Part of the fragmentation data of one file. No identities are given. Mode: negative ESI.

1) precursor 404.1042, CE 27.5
61.988:100

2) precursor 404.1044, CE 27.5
61.988:100

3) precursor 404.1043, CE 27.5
61.988:100

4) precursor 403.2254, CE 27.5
59.014:42
61.988:100
96.101:8
243.071:7
387.199:7
388.402:7

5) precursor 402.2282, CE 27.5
59.014:4
61.988:100
163.112:4
339.231:4

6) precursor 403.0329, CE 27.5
59.014:3
61.988:8
78.959:7
96.960:100
96.969:14
125.025:5
305.066:11

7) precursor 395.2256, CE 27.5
100.934:5
115.921:100
116.921:5

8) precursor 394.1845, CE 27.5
61.988:100
308.112:7

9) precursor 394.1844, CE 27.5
61.988:100
78.959:16
394.184:4

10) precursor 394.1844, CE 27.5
61.988:100

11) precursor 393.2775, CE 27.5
61.988:100
72.923:47
76.909:55
82.907:51
291.968:53

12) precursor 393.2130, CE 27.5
59.014:100

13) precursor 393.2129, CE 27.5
59.014:100

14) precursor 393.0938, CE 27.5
59.014:5
61.988:100
123.045:5
194.046:5
298.071:3
300.050:3
330.098:69
331.101:7

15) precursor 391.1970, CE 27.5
59.014:100
88.988:5

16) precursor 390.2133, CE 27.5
61.988:100

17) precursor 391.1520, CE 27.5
59.014:27
78.959:6
110.986:5
167.108:4
185.022:5
195.139:10
205.123:11
223.134:100
224.137:8
391.150:11

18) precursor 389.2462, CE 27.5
54.078:33
59.014:100
61.988:74
111.126:28

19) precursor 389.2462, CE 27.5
59.014:67
61.988:100
71.069:54
80.965:31
179.197:31
233.794:32

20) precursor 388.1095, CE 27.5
61.988:100

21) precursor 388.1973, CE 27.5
61.988:100

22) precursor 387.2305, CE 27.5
61.988:100
184.039:84
207.993:86
289.926:100

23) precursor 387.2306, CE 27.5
59.014:48
61.988:100
67.957:23
76.018:24
89.923:23
293.775:28

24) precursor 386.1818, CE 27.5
61.988:100

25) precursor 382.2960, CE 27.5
59.014:100

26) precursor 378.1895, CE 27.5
61.988:100
378.189:5

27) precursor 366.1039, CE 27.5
61.988:100

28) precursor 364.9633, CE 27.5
59.014:3
61.988:100
180.941:7
206.974:4
222.952:70

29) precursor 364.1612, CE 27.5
61.988:100

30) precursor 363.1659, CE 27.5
59.014:100

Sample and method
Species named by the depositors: Robinia pseudoacacia
Instrument: Q Exactive
Dataset: Reference metabolome of Robinia pseudoacacia, several tissues, redundant spectra removed
